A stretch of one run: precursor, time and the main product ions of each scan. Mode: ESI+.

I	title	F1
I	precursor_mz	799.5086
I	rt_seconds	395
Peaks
• [123.0410:2]
• [266.1440:2]
• [279.1576:16]
• [280.1611:3]
• [360.2160:3]
• [407.2427:14]
• [408.2433:3]
• [488.2979:9]
• [489.3038:3]
• [663.4084:20]
• [664.4121:8]
• [743.4492:2]
• [797.4945:2]
• [799.5099:100]

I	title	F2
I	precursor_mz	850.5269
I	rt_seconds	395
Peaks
• [330.0979:4]
• [412.2121:14]
• [413.2148:4]
• [456.2016:100]
• [457.2062:28]
• [458.2087:6]
• [850.5262:32]

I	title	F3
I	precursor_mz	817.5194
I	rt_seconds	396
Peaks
• [123.0423:5]
• [137.0586:8]
• [181.0834:6]
• [197.0784:5]
• [209.0758:5]
• [237.1117:6]
• [255.1220:6]
• [291.0871:9]
• [401.1950:5]
• [419.2078:27]
• [420.2105:19]
• [796.5241:11]
• [815.4836:12]
• [817.5165:100]

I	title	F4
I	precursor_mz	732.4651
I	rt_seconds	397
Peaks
• [602.3291:1]
• [674.3867:1]
• [676.4036:5]
• [677.4073:2]
• [730.4495:11]
• [732.4656:100]

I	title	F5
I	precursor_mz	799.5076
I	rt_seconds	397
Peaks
• [123.0404:3]
• [137.0567:2]
• [151.0717:3]
• [219.1229:3]
• [279.1549:2]
• [360.2144:2]
• [407.2397:46]
• [408.2429:11]
• [409.2456:2]
• [488.2969:37]
• [489.3022:11]
• [663.4084:15]
• [664.4106:6]
• [799.5078:100]

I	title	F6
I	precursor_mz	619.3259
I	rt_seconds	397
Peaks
• [313.1069:16]
• [314.1100:3]
• [326.0771:4]
• [341.1017:100]
• [342.1047:21]
• [343.1170:19]
• [344.1195:3]
• [353.1392:7]
• [601.3148:7]
• [619.3264:30]

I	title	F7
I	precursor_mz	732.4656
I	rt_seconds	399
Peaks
• [602.3295:1]
• [674.3873:1]
• [676.4028:6]
• [677.4052:2]
• [678.4061:1]
• [730.4496:15]
• [732.4658:100]

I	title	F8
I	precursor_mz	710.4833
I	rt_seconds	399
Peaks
• [284.1277:86]
• [286.1430:44]
• [302.1382:68]
• [312.1237:25]
• [314.1385:20]
• [330.1334:100]
• [348.1442:64]
• [358.1301:22]
• [358.2007:28]
• [374.1224:27]
• [376.1382:81]
• [386.1961:61]
• [404.2070:29]
• [450.2108:21]

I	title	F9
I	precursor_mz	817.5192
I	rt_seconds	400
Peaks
• [123.0408:1]
• [137.0576:1]
• [197.0774:1]
• [209.0789:1]
• [251.1266:1]
• [255.1207:1]
• [267.1191:1]
• [341.1535:1]
• [645.4076:1]
• [761.4523:3]
• [762.4617:1]
• [814.5336:1]
• [815.5328:1]
• [817.5178:100]

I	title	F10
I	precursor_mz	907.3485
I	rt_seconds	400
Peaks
• [123.0409:4]
• [181.0821:4]
• [197.0778:4]
• [279.1573:4]
• [341.1600:4]
• [407.2423:15]
• [408.2382:4]
• [488.2971:8]
• [489.3105:4]
• [515.0962:6]
• [560.3886:4]
• [651.4067:34]
• [652.4124:11]
• [907.3496:100]

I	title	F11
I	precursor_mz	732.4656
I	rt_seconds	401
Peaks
• [279.1568:4]
• [504.2756:3]
• [674.3889:7]
• [676.4016:5]
• [730.4502:86]
• [732.4651:100]

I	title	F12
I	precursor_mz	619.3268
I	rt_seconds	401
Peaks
• [313.1075:16]
• [314.1117:3]
• [326.0779:4]
• [341.1021:100]
• [342.1049:23]
• [343.1157:13]
• [353.1389:4]
• [601.3174:4]
• [619.3276:23]

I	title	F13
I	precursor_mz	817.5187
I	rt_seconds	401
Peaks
• [123.0405:4]
• [137.0571:2]
• [181.0822:2]
• [195.0991:2]
• [197.0768:3]
• [209.0777:3]
• [255.1198:2]
• [279.1214:2]
• [443.2273:2]
• [560.3959:2]
• [761.4678:2]
• [814.5333:7]
• [815.5319:3]
• [817.5193:100]

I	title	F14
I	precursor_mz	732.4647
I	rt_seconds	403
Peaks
• [123.0404:8]
• [137.0566:4]
• [181.0815:5]
• [193.0826:4]
• [195.0982:5]
• [197.0769:5]
• [209.0761:4]
• [255.1185:4]
• [329.1548:5]
• [477.3192:16]
• [504.2769:5]
• [676.4038:9]
• [730.4502:26]
• [732.4658:100]

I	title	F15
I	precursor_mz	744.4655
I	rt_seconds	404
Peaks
• [123.0392:1]
• [137.0565:1]
• [255.1219:1]
• [614.3328:1]
• [616.3425:1]
• [632.3452:1]
• [688.4044:7]
• [689.4058:3]
• [690.4158:5]
• [691.4215:2]
• [744.4658:100]

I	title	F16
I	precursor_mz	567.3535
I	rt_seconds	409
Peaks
• [123.0406:75]
• [181.0832:32]
• [193.0831:30]
• [195.0981:30]
• [202.1224:42]
• [209.0807:40]
• [220.1316:32]
• [237.1086:36]
• [248.1292:100]
• [266.1388:47]
• [309.1646:36]
• [323.1495:31]
• [460.2690:39]
• [512.3734:30]

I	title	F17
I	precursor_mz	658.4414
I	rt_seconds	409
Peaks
• [123.0410:100]
• [137.0559:58]
• [181.0834:65]
• [195.0986:50]
• [197.0781:80]
• [209.0789:93]
• [211.0945:63]
• [255.1212:91]
• [291.1539:49]
• [325.1625:65]
• [329.1570:88]
• [341.1579:83]
• [351.1791:55]
• [607.3435:61]

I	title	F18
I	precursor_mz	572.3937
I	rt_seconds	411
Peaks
• [121.0615:28]
• [123.0408:100]
• [137.0568:53]
• [181.0817:54]
• [195.0988:43]
• [197.0773:60]
• [209.0794:35]
• [237.1089:37]
• [255.1204:32]
• [295.1504:27]
• [311.1453:31]
• [313.1638:37]
• [329.1581:29]
• [572.3916:47]

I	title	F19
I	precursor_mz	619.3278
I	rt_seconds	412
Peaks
• [123.0413:4]
• [313.1078:17]
• [314.1116:3]
• [326.0785:7]
• [340.1179:14]
• [341.1017:100]
• [342.1041:24]
• [343.1149:11]
• [353.1395:4]
• [408.1808:4]
• [601.3210:3]
• [619.3303:18]

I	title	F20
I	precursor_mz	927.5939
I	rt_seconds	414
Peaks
• [91.0390:2]
• [151.0733:3]
• [219.1240:4]
• [266.1494:3]
• [279.1578:5]
• [347.2079:2]
• [360.2174:2]
• [407.2411:14]
• [408.2436:3]
• [616.3829:15]
• [617.3863:5]
• [663.4071:4]
• [664.4148:2]
• [927.5935:100]

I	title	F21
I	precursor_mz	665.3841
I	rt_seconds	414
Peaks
• [137.0552:8]
• [213.1621:9]
• [226.1718:19]
• [250.1709:39]
• [251.1784:33]
• [252.1864:30]
• [255.1209:8]
• [273.0754:8]
• [296.2505:12]
• [361.2900:19]
• [376.3137:100]
• [377.3186:98]
• [378.3223:25]
• [663.4624:11]

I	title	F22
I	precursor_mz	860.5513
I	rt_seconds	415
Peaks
• [804.4865:2]
• [805.4909:1]
• [858.5364:9]
• [860.5515:100]

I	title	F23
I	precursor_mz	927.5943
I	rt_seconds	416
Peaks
• [151.0730:4]
• [181.0846:4]
• [266.1493:9]
• [279.1565:9]
• [360.2132:5]
• [407.2378:18]
• [501.2344:5]
• [616.3841:10]
• [617.3897:4]
• [663.4122:10]
• [664.4180:4]
• [706.4438:4]
• [860.5460:5]
• [927.5948:100]

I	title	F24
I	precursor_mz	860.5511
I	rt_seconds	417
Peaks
• [802.4729:1]
• [804.4869:3]
• [805.4915:1]
• [858.5364:15]
• [860.5509:100]

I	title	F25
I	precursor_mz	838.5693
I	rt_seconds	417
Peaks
• [338.1397:24]
• [356.1483:38]
• [374.1617:19]
• [384.1445:57]
• [402.1555:100]
• [403.1578:22]
• [420.1669:33]
• [430.1483:24]
• [440.2096:18]
• [448.1611:48]
• [449.1626:15]
• [458.2169:44]
• [504.2238:23]
• [514.2812:36]

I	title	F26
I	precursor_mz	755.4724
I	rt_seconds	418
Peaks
• [123.0415:3]
• [181.0836:3]
• [209.0769:4]
• [221.1127:3]
• [267.1189:3]
• [295.1520:3]
• [301.0715:3]
• [319.0796:4]
• [357.1378:3]
• [377.1612:3]
• [431.2065:3]
• [699.4127:4]
• [753.4587:9]
• [755.4720:100]

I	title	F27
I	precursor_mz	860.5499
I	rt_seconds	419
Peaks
• [802.4753:3]
• [804.4839:3]
• [858.5356:64]
• [860.5504:100]

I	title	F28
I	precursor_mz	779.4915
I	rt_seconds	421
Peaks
• [721.4135:6]
• [723.4286:4]
• [777.4767:98]
• [779.4915:100]

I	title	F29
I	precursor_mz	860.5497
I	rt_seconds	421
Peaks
• [123.0418:2]
• [137.0553:2]
• [179.0677:1]
• [181.0817:1]
• [195.0993:2]
• [209.0769:1]
• [267.1209:1]
• [279.1555:1]
• [415.1782:1]
• [471.2343:1]
• [527.3004:1]
• [804.4878:2]
• [858.5341:12]
• [860.5507:100]

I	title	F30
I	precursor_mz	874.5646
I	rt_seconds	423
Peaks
• [816.4908:3]
• [872.5503:90]
• [874.5646:100]

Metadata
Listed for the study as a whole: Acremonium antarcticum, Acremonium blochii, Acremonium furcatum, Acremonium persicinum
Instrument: impact HD
Study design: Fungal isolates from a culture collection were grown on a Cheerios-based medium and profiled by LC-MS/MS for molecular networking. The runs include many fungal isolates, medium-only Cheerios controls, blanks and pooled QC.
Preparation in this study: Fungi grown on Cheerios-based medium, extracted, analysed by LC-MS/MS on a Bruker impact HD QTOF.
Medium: Cheerios-based medium
Method: LC-MS/MS, Bruker impact HD
Study: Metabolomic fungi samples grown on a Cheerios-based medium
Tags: Metabolomic, fungi, Microbes, Cheerios
Repository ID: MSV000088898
